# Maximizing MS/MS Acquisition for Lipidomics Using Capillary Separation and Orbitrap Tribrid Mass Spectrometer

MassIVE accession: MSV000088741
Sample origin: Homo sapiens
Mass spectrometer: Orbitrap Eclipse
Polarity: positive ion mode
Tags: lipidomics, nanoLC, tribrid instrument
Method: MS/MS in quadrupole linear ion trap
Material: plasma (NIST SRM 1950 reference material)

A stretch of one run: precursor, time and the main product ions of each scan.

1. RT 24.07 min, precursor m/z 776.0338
mass/charge:
184.0860, 184.9820, 595.4520, 86.0380
height:
1.00, 0.17, 0.11, 0.07

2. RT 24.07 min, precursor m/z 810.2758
mass/charge:
184.0291, 185.0461, 186.0300
height:
1.00, 0.26, 0.14

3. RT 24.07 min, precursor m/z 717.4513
mass/charge:
184.1071, 185.0531, 661.4210, 534.5750, 605.4060, 86.0990
height:
1.00, 0.15, 0.07, 0.06, 0.05, 0.04

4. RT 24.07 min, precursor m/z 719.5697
mass/charge:
184.0981, 185.1030, 307.3590, 596.4970, 146.9640, 185.9530
height:
1.00, 0.21, 0.07, 0.06, 0.05, 0.04

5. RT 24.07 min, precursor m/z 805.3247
mass/charge:
183.9020
height:
1.00

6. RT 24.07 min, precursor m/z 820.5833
mass/charge:
184.0220, 185.0130, 86.0171, 639.4011, 186.1080
height:
1.00, 0.16, 0.14, 0.08, 0.07

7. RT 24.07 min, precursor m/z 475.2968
mass/charge:
363.1790, 307.1410, 419.2730, 251.0271
height:
1.00, 0.31, 0.17, 0.07

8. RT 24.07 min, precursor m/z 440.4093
mass/charge:
340.3820, 283.3040, 85.0520, 133.0431, 71.0930, 398.7780, 111.1231, 370.8580, 384.2910, 109.0130, 97.0540, 95.0100, 83.0510, 328.0370, 234.1480, 174.0560, 250.7681, 202.0361
height:
1.00, 0.21, 0.16, 0.10, 0.10, 0.10, 0.09, 0.09, 0.09, 0.09, 0.09, 0.09, 0.08, 0.07, 0.07, 0.06, 0.06, 0.06

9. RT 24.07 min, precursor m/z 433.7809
mass/charge:
202.1760, 123.1240, 98.9080, 284.8541, 334.7580, 84.0971, 143.0270, 184.0340, 228.0221, 80.9890, 234.0651, 359.8531, 193.2380, 312.3720, 249.9081, 385.1111, 299.0990, 245.2251
height:
1.00, 0.99, 0.74, 0.46, 0.41, 0.40, 0.39, 0.33, 0.29, 0.28, 0.25, 0.22, 0.21, 0.20, 0.19, 0.18, 0.18, 0.17

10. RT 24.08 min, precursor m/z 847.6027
mass/charge:
184.0930, 86.1140, 667.4081
height:
1.00, 0.13, 0.08

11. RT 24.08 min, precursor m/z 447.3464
mass/charge:
149.0361, 71.0050, 430.4980, 199.1310, 165.0290, 150.0730, 56.9641, 361.8980, 133.1031, 165.9421, 362.2340, 83.0410, 285.1410, 360.1280, 168.1191, 73.0001, 135.1570, 167.0191
height:
1.00, 0.44, 0.41, 0.41, 0.34, 0.31, 0.26, 0.22, 0.21, 0.19, 0.17, 0.16, 0.16, 0.16, 0.15, 0.14, 0.11, 0.11

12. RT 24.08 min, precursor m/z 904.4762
mass/charge:
627.5891, 305.9930, 635.5020, 132.9440, 628.4070, 95.0161, 81.0670, 184.1420
height:
1.00, 0.18, 0.06, 0.04, 0.04, 0.04, 0.04, 0.04

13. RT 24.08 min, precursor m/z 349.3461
mass/charge:
147.0701, 56.9740, 148.9990, 95.0991, 97.0601, 109.1470, 81.0220, 71.0530, 69.0940, 107.1471, 261.2080, 121.0581, 331.3080, 123.1020, 135.0950, 83.0131, 111.0941, 119.0491
height:
1.00, 0.54, 0.47, 0.38, 0.32, 0.31, 0.27, 0.25, 0.24, 0.23, 0.22, 0.21, 0.21, 0.20, 0.18, 0.17, 0.14, 0.13

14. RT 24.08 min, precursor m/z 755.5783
mass/charge:
184.0950, 755.5750, 631.5090, 570.5630, 185.1140, 146.9180, 86.1161
height:
1.00, 0.15, 0.14, 0.13, 0.11, 0.08, 0.05

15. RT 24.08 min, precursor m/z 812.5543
mass/charge:
184.0820, 753.5021, 629.5391, 146.9461, 185.0580, 186.0211, 86.0640
height:
1.00, 0.47, 0.25, 0.18, 0.11, 0.11, 0.09

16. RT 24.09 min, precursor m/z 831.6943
mass/charge:
184.0950, 648.4940, 772.5640, 146.9171, 86.0711, 626.4960, 647.5650, 571.5970, 185.0101
height:
1.00, 0.62, 0.25, 0.16, 0.13, 0.10, 0.09, 0.08, 0.05

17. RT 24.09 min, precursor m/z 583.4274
mass/charge:
527.4120, 471.3260, 69.0400
height:
1.00, 0.49, 0.06

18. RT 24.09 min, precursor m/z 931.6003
mass/charge:
654.5800, 653.6100, 652.4960, 286.8921, 306.8850, 913.5490, 104.1260, 306.1331, 95.0510, 368.3220, 342.4100, 428.0770, 515.1100, 307.9821, 895.5471, 459.1820, 563.7680, 184.9321
height:
1.00, 0.48, 0.40, 0.20, 0.20, 0.19, 0.16, 0.15, 0.10, 0.09, 0.09, 0.09, 0.08, 0.08, 0.08, 0.08, 0.08, 0.08

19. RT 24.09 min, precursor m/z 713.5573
mass/charge:
530.5291, 654.5291, 184.0511, 146.9450, 508.7700, 86.0570, 424.9041, 695.5311, 509.2520, 604.0990, 466.5650, 530.1721
height:
1.00, 0.94, 0.23, 0.19, 0.14, 0.11, 0.11, 0.06, 0.06, 0.05, 0.04, 0.04

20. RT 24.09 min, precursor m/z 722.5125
mass/charge:
184.0880, 361.3250, 362.3210, 185.0780, 81.0751, 203.1131, 94.9631, 133.1010, 147.1731, 170.8980, 91.0890, 663.4150, 105.1411, 129.0601, 174.9580, 106.9790, 648.5701, 581.5760
height:
1.00, 0.60, 0.32, 0.20, 0.18, 0.13, 0.12, 0.08, 0.08, 0.08, 0.08, 0.07, 0.07, 0.07, 0.06, 0.06, 0.06, 0.06

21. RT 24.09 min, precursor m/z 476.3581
mass/charge:
239.1290, 225.0251, 299.0280, 221.0571, 369.0731, 295.1310, 149.0141, 167.0920, 381.2560, 281.0210, 226.9530, 355.1330, 73.0420, 364.1841, 117.0550, 90.9860, 312.9630, 339.2610
height:
1.00, 0.98, 0.83, 0.75, 0.74, 0.67, 0.56, 0.48, 0.42, 0.19, 0.16, 0.15, 0.14, 0.13, 0.13, 0.10, 0.08, 0.07

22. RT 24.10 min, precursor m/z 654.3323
mass/charge:
581.3041, 486.1660, 637.2380, 542.2391, 485.1520, 525.2740, 430.1931, 119.0521, 95.0210, 123.0231, 81.0261, 530.4680, 109.0110, 553.8940, 585.7740, 85.1170, 469.3690, 527.0570
height:
1.00, 0.81, 0.72, 0.45, 0.39, 0.29, 0.27, 0.25, 0.21, 0.19, 0.17, 0.15, 0.15, 0.15, 0.13, 0.12, 0.12, 0.12

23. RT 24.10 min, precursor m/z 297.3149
mass/charge:
227.0740, 54.9401, 57.0290, 224.9921, 81.1081, 90.9640, 69.0490, 133.0361, 97.0560, 83.0170, 95.1170, 283.0310, 228.9770, 73.0720, 281.1360, 225.8800, 121.0920, 111.0571
height:
1.00, 0.72, 0.61, 0.51, 0.50, 0.40, 0.37, 0.35, 0.33, 0.29, 0.25, 0.23, 0.21, 0.20, 0.20, 0.18, 0.18, 0.17

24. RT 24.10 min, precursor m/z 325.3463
mass/charge:
69.0800, 56.9601, 71.0560, 83.0660, 97.1080, 85.1070, 111.1000, 54.9980, 307.1451, 95.0650, 109.1450, 123.0300, 80.9081, 265.0360, 269.1530, 279.2390, 121.1190, 227.1590
height:
1.00, 0.96, 0.90, 0.80, 0.76, 0.58, 0.50, 0.39, 0.36, 0.30, 0.27, 0.26, 0.24, 0.22, 0.19, 0.18, 0.17, 0.16

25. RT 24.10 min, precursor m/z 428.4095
mass/charge:
203.0880, 204.0771, 139.1711, 185.0981, 71.0651, 186.1201, 57.0171, 140.0871, 121.0971, 122.1590, 81.0620
height:
1.00, 0.64, 0.32, 0.25, 0.20, 0.15, 0.15, 0.15, 0.11, 0.06, 0.04

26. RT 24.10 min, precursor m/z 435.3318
mass/charge:
198.9971, 181.1270, 417.2540, 95.1201, 123.0620, 183.0380, 70.9231, 136.9800, 335.3200, 69.0150, 285.0941, 119.0000, 165.0410, 202.2520, 57.0151, 121.0481, 187.1971, 184.1000
height:
1.00, 0.26, 0.25, 0.21, 0.20, 0.20, 0.19, 0.18, 0.18, 0.17, 0.13, 0.12, 0.11, 0.09, 0.09, 0.09, 0.08, 0.07

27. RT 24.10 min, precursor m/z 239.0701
mass/charge:
221.0291, 90.9731, 57.0090, 105.0740, 89.0740, 72.9900, 95.0891, 179.1440, 123.1470, 68.9871, 163.0360, 193.1540, 97.0570, 119.0391, 109.0181, 70.9130, 83.0040, 182.9800
height:
1.00, 0.61, 0.59, 0.43, 0.39, 0.37, 0.25, 0.24, 0.23, 0.21, 0.20, 0.17, 0.17, 0.17, 0.17, 0.16, 0.16, 0.15

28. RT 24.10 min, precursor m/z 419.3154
mass/charge:
171.1390, 70.9870, 149.9280, 172.1861, 85.0680, 56.9720, 151.0030, 95.0100, 148.8790, 403.4250, 58.0050, 123.1610, 71.9721, 81.0630, 86.0970, 109.0880, 137.0130, 345.3641
height:
1.00, 0.81, 0.81, 0.76, 0.76, 0.62, 0.55, 0.50, 0.49, 0.33, 0.33, 0.26, 0.25, 0.24, 0.23, 0.17, 0.15, 0.12

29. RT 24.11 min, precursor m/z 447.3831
mass/charge:
149.0320, 165.1140, 429.3351, 360.9070, 85.0800, 57.0060, 71.0281, 167.0650, 72.9650, 99.0220, 181.0150, 91.0390, 199.0660, 83.0210, 135.0470, 211.0590, 111.1450, 96.9980
height:
1.00, 0.37, 0.35, 0.35, 0.29, 0.28, 0.28, 0.17, 0.17, 0.17, 0.14, 0.13, 0.12, 0.11, 0.11, 0.11, 0.09, 0.09

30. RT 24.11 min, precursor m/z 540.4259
mass/charge:
340.2371, 123.0810, 283.1940, 284.2620
height:
1.00, 0.17, 0.08, 0.04

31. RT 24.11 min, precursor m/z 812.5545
mass/charge:
184.0791, 754.5261, 728.5180, 630.4540, 146.9480, 669.4100, 185.0650, 86.0770, 545.5370, 728.9081
height:
1.00, 0.30, 0.21, 0.19, 0.19, 0.16, 0.14, 0.12, 0.10, 0.06

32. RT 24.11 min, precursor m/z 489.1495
mass/charge:
105.0160, 411.1450, 377.1830, 433.1841, 122.9860, 418.9080, 119.0070, 321.2271, 90.9501, 471.2601, 109.1060, 419.2860, 252.2071, 137.1750, 429.4331, 94.8991, 393.1910, 69.0211
height:
1.00, 0.80, 0.67, 0.64, 0.49, 0.28, 0.26, 0.18, 0.13, 0.13, 0.13, 0.12, 0.11, 0.11, 0.10, 0.10, 0.09, 0.08

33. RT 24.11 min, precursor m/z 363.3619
mass/charge:
148.9700, 56.9850, 195.1360, 307.0580, 250.8011, 251.1170, 69.0370, 97.1110, 83.0150, 209.2591, 123.0431, 109.1380, 345.3820, 111.1220, 135.1780, 107.0731, 139.0630, 93.1091
height:
1.00, 0.58, 0.37, 0.27, 0.18, 0.17, 0.16, 0.13, 0.11, 0.10, 0.09, 0.09, 0.08, 0.08, 0.07, 0.07, 0.06, 0.06

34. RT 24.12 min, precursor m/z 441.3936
mass/charge:
441.3921, 111.0031, 99.0741, 129.0130, 101.1011, 352.0710, 147.0431, 381.3560, 83.0910, 159.0290, 181.0780, 385.1550, 315.0660, 56.9251, 371.7760, 85.0291, 121.0671, 199.1510
height:
1.00, 0.71, 0.51, 0.49, 0.40, 0.19, 0.14, 0.14, 0.14, 0.14, 0.08, 0.08, 0.08, 0.08, 0.07, 0.07, 0.06, 0.06

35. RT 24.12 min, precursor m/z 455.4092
mass/charge:
231.2180, 149.1380, 71.0660, 213.1460, 123.1240, 56.9880, 437.3200, 167.1261, 97.0751, 399.0450, 83.0620, 343.3240, 202.1110, 184.1060, 109.1300, 372.9601, 95.1261, 171.0000
height:
1.00, 0.39, 0.25, 0.24, 0.20, 0.19, 0.19, 0.16, 0.13, 0.13, 0.13, 0.12, 0.12, 0.12, 0.11, 0.10, 0.09, 0.08

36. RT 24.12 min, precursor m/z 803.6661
mass/charge:
184.1570, 620.5200, 185.0790, 86.1011
height:
1.00, 0.18, 0.13, 0.06

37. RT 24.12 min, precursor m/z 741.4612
mass/charge:
184.0370, 600.5610, 185.0430, 569.5520, 86.0521, 612.3240, 556.2250
height:
1.00, 0.16, 0.12, 0.05, 0.04, 0.04, 0.04

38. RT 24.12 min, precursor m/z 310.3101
mass/charge:
101.0170, 57.0220, 97.0640, 69.0300, 83.0750, 59.9070, 149.0530, 275.2370, 81.0050, 108.9940, 71.0581, 265.0650, 212.1080, 121.1290, 124.0510, 95.0311, 87.0880, 128.1591
height:
1.00, 0.37, 0.33, 0.20, 0.18, 0.17, 0.16, 0.15, 0.15, 0.15, 0.15, 0.13, 0.12, 0.12, 0.11, 0.10, 0.09, 0.08

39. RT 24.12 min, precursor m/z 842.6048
mass/charge:
184.0591, 264.2160, 785.4590, 86.0940, 162.9210, 661.4290, 520.6230, 282.2220, 661.7390, 502.3610, 185.0210, 196.2041, 502.7360, 682.8890, 252.1681
height:
1.00, 0.75, 0.49, 0.20, 0.14, 0.13, 0.12, 0.06, 0.06, 0.05, 0.05, 0.05, 0.05, 0.05, 0.04

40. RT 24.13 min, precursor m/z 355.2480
mass/charge:
284.9890, 91.0210, 72.9550, 56.9071, 268.9880, 249.1340, 109.1370, 149.1120, 337.1631, 267.3311, 70.9840, 266.9901, 123.1361, 95.0781, 97.1170, 231.1290, 193.0531, 277.2661
height:
1.00, 0.66, 0.62, 0.20, 0.17, 0.13, 0.10, 0.07, 0.07, 0.06, 0.06, 0.06, 0.06, 0.06, 0.06, 0.05, 0.05, 0.05

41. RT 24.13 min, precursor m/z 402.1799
mass/charge:
99.0500, 225.9901, 296.0670, 240.0031, 225.1900, 222.0101, 100.0300, 224.8890, 300.0970, 239.0810, 171.0450, 221.0160, 347.1671, 166.9910, 185.1200, 149.0220, 295.1640, 157.0310
height:
1.00, 0.99, 0.85, 0.64, 0.52, 0.48, 0.46, 0.46, 0.45, 0.44, 0.40, 0.31, 0.28, 0.26, 0.24, 0.19, 0.19, 0.19

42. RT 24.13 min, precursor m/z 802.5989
mass/charge:
184.0540, 622.5600, 746.5250, 146.9760, 600.5640, 86.1011, 621.5330, 185.0410, 284.2860, 266.2300
height:
1.00, 0.94, 0.37, 0.28, 0.21, 0.20, 0.14, 0.10, 0.07, 0.04

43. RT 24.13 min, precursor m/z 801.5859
mass/charge:
184.0161, 618.6201, 184.9740, 742.6450, 801.5970, 86.1040
height:
1.00, 0.16, 0.12, 0.09, 0.06, 0.06

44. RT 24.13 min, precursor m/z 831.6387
mass/charge:
184.0491, 648.5530, 772.5291, 147.0020, 647.5520, 626.5920, 571.5710, 185.0760
height:
1.00, 0.50, 0.19, 0.18, 0.09, 0.09, 0.08, 0.05

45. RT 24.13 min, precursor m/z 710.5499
mass/charge:
184.0211, 264.2751, 185.1150, 186.0811, 187.0590, 236.2640, 548.5510, 530.5140, 252.2180, 282.3271, 532.4190
height:
1.00, 0.54, 0.52, 0.51, 0.16, 0.06, 0.06, 0.05, 0.05, 0.04, 0.04

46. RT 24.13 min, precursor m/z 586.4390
mass/charge:
474.3410, 530.4750, 418.2891
height:
1.00, 0.59, 0.14

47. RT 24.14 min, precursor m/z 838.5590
mass/charge:
184.0961, 655.5190, 86.1000, 185.0320, 146.9100, 779.6981, 186.0801
height:
1.00, 0.12, 0.10, 0.08, 0.06, 0.06, 0.05

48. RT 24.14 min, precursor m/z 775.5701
mass/charge:
184.0280, 185.0820, 634.5231, 716.3900, 86.0730, 315.3290, 570.4720
height:
1.00, 0.16, 0.08, 0.06, 0.05, 0.05, 0.04

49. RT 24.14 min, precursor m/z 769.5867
mass/charge:
184.0741, 645.5421, 147.0280, 185.0441, 623.5780, 186.0590
height:
1.00, 0.72, 0.17, 0.17, 0.07, 0.05

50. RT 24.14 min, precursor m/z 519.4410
mass/charge:
159.0590, 382.3290, 463.4550, 160.0601, 381.3021, 95.0460, 501.3370, 298.9951, 460.3140, 265.3180, 104.1030, 148.9950, 109.1110, 121.0450, 166.8530, 83.0030, 69.0141, 184.0581
height:
1.00, 0.82, 0.46, 0.30, 0.21, 0.14, 0.12, 0.12, 0.11, 0.11, 0.10, 0.09, 0.08, 0.08, 0.08, 0.07, 0.07, 0.07

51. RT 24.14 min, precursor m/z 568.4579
mass/charge:
513.3630, 457.3271, 369.4100, 225.2700, 85.0591, 95.1151, 80.9410, 109.1131, 71.0930, 83.0480, 123.1121, 401.1811, 184.1210, 111.1091, 368.3770, 66.9991, 135.0461, 69.0521
height:
1.00, 0.99, 0.22, 0.21, 0.21, 0.20, 0.17, 0.16, 0.15, 0.14, 0.12, 0.11, 0.11, 0.10, 0.10, 0.09, 0.09, 0.09

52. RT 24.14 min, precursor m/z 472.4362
mass/charge:
231.1700, 102.1090, 416.4420, 413.2071, 88.0461, 68.9850, 416.1230, 460.9220, 455.4361, 121.1410, 71.0580, 83.0251, 419.2170, 415.1261, 401.2880, 412.2891, 195.0911, 416.7990
height:
1.00, 0.66, 0.48, 0.43, 0.26, 0.24, 0.23, 0.22, 0.21, 0.20, 0.17, 0.17, 0.17, 0.16, 0.15, 0.15, 0.15, 0.14

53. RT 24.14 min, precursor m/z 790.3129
mass/charge:
184.0531, 490.0980, 268.3181, 534.0570, 772.3230, 86.0760
height:
1.00, 0.17, 0.11, 0.07, 0.06, 0.04

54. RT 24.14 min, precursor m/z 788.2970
mass/charge:
184.0780, 284.3200, 267.3120, 95.1020, 310.3820, 729.5770, 266.2721, 81.0240, 109.1031, 97.0490, 123.0871, 83.0701, 605.5070, 292.2090, 69.0530, 111.1460, 137.0840, 184.9760
height:
1.00, 0.53, 0.50, 0.46, 0.34, 0.33, 0.33, 0.32, 0.28, 0.25, 0.20, 0.17, 0.15, 0.11, 0.11, 0.10, 0.08, 0.07

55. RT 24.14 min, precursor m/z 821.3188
mass/charge:
184.0450, 86.1190, 185.0300, 264.2130, 265.2150, 697.6470, 130.0291, 95.0461
height:
1.00, 0.20, 0.14, 0.14, 0.08, 0.06, 0.05, 0.04

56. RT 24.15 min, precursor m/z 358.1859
mass/charge:
98.9861, 100.0281, 270.1430, 177.1330, 55.0440, 56.9600, 341.3870, 95.0410, 303.1031, 340.9870, 71.0760, 226.0891, 83.0460, 81.0770, 238.0730, 97.0300, 68.9830
height:
1.00, 0.32, 0.18, 0.11, 0.10, 0.09, 0.09, 0.07, 0.06, 0.06, 0.05, 0.05, 0.04, 0.04, 0.04, 0.04, 0.04

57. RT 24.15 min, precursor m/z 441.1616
mass/charge:
111.1011, 99.1040, 128.9641, 101.0311, 352.0880, 147.0420, 83.0850, 381.2460, 159.1420, 54.9400, 85.1080, 71.0390, 56.9370, 315.1690, 97.0200, 81.0250, 181.0560, 385.3840
height:
1.00, 0.67, 0.66, 0.65, 0.22, 0.15, 0.14, 0.13, 0.12, 0.10, 0.09, 0.08, 0.08, 0.06, 0.05, 0.05, 0.05, 0.05

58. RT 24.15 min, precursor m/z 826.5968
mass/charge:
645.5430, 769.5270, 184.0490, 146.9570, 623.5560, 86.0991, 306.0170, 185.0880
height:
1.00, 0.33, 0.18, 0.16, 0.12, 0.11, 0.05, 0.05

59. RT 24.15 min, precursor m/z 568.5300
mass/charge:
568.5220, 368.3951, 184.1091, 84.9811, 509.4420, 311.1811, 104.0520, 271.0620, 59.9550, 512.4420, 86.0380
height:
1.00, 0.39, 0.22, 0.15, 0.04, 0.03, 0.03, 0.02, 0.02, 0.02, 0.02

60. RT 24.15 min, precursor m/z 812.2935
mass/charge:
184.0401, 753.5571, 629.4670, 186.0241, 184.9160, 146.9000, 86.0520, 607.5610, 186.9851
height:
1.00, 0.24, 0.21, 0.11, 0.09, 0.08, 0.08, 0.05, 0.05

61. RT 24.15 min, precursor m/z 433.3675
mass/charge:
119.1411, 71.0551, 166.9660, 56.9901, 120.0990, 85.0490, 135.0730, 149.0611, 151.0870, 83.1050, 97.0920, 111.1260, 69.0000, 377.2060, 136.0600, 415.2930, 95.0250, 141.0891
height:
1.00, 0.84, 0.67, 0.63, 0.48, 0.48, 0.46, 0.45, 0.38, 0.35, 0.31, 0.28, 0.22, 0.20, 0.19, 0.19, 0.14, 0.12

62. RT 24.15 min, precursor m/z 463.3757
mass/charge:
360.0470, 430.1551, 358.9400, 91.0260, 148.9110, 445.3040, 342.2590, 341.9110, 359.4210, 167.0760, 123.0500, 224.9461, 91.9501, 150.0101, 446.2831, 167.9910, 81.0600, 177.1810
height:
1.00, 0.44, 0.27, 0.15, 0.15, 0.14, 0.11, 0.10, 0.10, 0.09, 0.08, 0.07, 0.07, 0.06, 0.06, 0.05, 0.05, 0.05

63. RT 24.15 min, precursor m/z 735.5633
mass/charge:
184.0320, 185.0600, 186.0700, 735.5670
height:
1.00, 0.37, 0.26, 0.08

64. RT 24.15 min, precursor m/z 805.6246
mass/charge:
184.0170, 622.5280, 146.9220, 746.5031, 600.6091, 86.0690, 621.5510, 185.0250
height:
1.00, 0.69, 0.23, 0.23, 0.13, 0.13, 0.11, 0.07

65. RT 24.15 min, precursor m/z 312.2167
mass/charge:
240.0990, 221.9840, 56.9270, 238.9870, 221.0311, 225.0630, 249.2260, 226.0941, 90.9480, 267.1660, 277.2570, 149.0331, 248.8801, 95.0620, 165.0010, 69.0301, 83.1120, 147.1000
height:
1.00, 0.56, 0.54, 0.41, 0.36, 0.32, 0.30, 0.30, 0.30, 0.30, 0.20, 0.20, 0.20, 0.17, 0.15, 0.15, 0.14, 0.14

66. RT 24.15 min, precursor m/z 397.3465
mass/charge:
379.3710, 111.0940, 109.1490, 95.0880, 175.0760, 173.1511, 81.1120, 191.1610, 203.1631, 119.0881, 123.0690, 149.0941, 133.0450, 189.1701, 70.9880, 97.0840, 161.0370, 147.1220
height:
1.00, 0.60, 0.58, 0.49, 0.49, 0.41, 0.39, 0.38, 0.34, 0.31, 0.31, 0.31, 0.30, 0.29, 0.29, 0.28, 0.27, 0.27

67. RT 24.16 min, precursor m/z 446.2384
mass/charge:
360.0140, 98.9451, 204.1001, 203.0721, 73.0701, 205.1210, 358.9600, 90.9990, 139.0421, 166.9080, 428.4290, 56.9540, 148.9600, 119.1500, 185.0400, 225.0690, 186.2370, 150.0060
height:
1.00, 0.98, 0.43, 0.36, 0.32, 0.29, 0.23, 0.21, 0.19, 0.16, 0.15, 0.12, 0.12, 0.09, 0.09, 0.09, 0.09, 0.08

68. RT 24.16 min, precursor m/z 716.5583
mass/charge:
184.0300, 185.0550, 545.4840
height:
1.00, 0.16, 0.04

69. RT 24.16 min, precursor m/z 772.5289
mass/charge:
184.0150, 185.0571, 490.0870, 186.1091, 268.2751, 534.0190, 86.0690
height:
1.00, 0.24, 0.14, 0.10, 0.09, 0.05, 0.05

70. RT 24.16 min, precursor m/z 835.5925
mass/charge:
184.1021, 185.0020, 186.0181
height:
1.00, 0.32, 0.19

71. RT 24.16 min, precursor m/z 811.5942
mass/charge:
184.0591, 185.0710, 186.0280, 86.1220
height:
1.00, 0.33, 0.21, 0.04

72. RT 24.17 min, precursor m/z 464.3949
mass/charge:
361.0190, 199.1070, 431.0771, 435.3160, 148.9641, 90.9980, 342.9951, 447.2731, 182.9350, 358.9860, 73.0180, 73.9780, 359.8620, 180.9301, 360.1940, 170.9570, 211.0800, 167.0950
height:
1.00, 0.52, 0.45, 0.32, 0.18, 0.17, 0.16, 0.16, 0.14, 0.12, 0.12, 0.12, 0.11, 0.11, 0.11, 0.10, 0.09, 0.09

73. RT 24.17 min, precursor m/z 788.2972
mass/charge:
184.0551, 268.2730, 267.3210, 730.4000, 95.0710, 81.0490, 311.2101, 606.4611, 83.1060, 109.0370, 284.2650, 285.2430, 310.2150, 665.5400, 110.0581, 96.1190, 185.0100, 69.0250
height:
1.00, 0.76, 0.71, 0.66, 0.60, 0.50, 0.45, 0.36, 0.35, 0.31, 0.29, 0.26, 0.22, 0.22, 0.19, 0.18, 0.18, 0.17

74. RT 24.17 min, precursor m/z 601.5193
mass/charge:
313.3091, 81.0281, 66.9631, 83.0391, 109.0991, 341.3040, 121.0420, 71.0730, 97.0411, 135.0790, 111.1420, 239.3030, 69.0531, 133.0800, 85.1020, 79.0970, 119.1460, 137.1340
height:
1.00, 0.56, 0.42, 0.34, 0.32, 0.32, 0.30, 0.30, 0.28, 0.22, 0.19, 0.19, 0.18, 0.17, 0.16, 0.16, 0.16, 0.15
